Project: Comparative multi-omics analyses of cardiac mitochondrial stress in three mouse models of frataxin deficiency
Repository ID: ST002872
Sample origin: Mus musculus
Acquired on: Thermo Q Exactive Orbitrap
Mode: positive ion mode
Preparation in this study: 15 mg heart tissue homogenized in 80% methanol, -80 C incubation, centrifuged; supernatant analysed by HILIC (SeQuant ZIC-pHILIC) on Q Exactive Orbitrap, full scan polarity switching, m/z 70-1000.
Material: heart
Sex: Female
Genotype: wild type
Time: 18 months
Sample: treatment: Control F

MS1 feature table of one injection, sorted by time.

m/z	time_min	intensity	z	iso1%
627.074	12.03	5.5e4	-	-
251.995	12.03	5.4e4	-	-
274.069	12.03	5.3e4	-	-
194.103	12.03	4.7e4	-	-
248.032	12.03	4.1e4	-	-
353.020	12.03	4.0e4	-	-
513.065	12.03	4.0e4	-	-
114.070	12.03	3.9e4	-	-
155.045	12.03	3.5e4	-	-
486.054	12.05	2.8e5	-	-
284.054	12.05	1.2e5	-	-
253.008	12.05	1.1e5	-	-
142.123	12.05	9.0e4	-	-
155.011	12.05	8.1e4	-	-
327.045	12.05	7.7e4	-	-
181.037	12.05	7.0e4	-	-
277.139	12.05	7.0e4	-	-
467.127	12.05	6.5e4	-	-
276.084	12.05	6.2e4	-	-
658.068	12.05	5.7e4	-	-
372.046	12.05	5.4e4	-	-
248.053	12.05	4.7e4	-	-
156.066	12.05	4.5e4	-	-
696.015	12.05	4.4e4	-	-
210.977	12.05	4.2e4	-	-
333.086	12.05	3.9e4	-	-
197.092	12.05	3.7e4	-	-
247.093	12.07	1.9e5	-	-
218.079	12.07	1.7e5	-	-
701.099	12.07	1.5e5	1	26
235.093	12.07	1.2e5	-	-
220.082	12.07	1.0e5	-	-
231.027	12.07	8.5e4	-	-
144.031	12.07	8.1e4	-	-
262.140	12.07	7.6e4	-	-
591.147	12.07	6.7e4	-	-
250.999	12.07	5.9e4	-	-
312.016	12.07	5.6e4	-	-
367.005	12.07	5.2e4	-	-
304.162	12.07	4.8e4	-	-
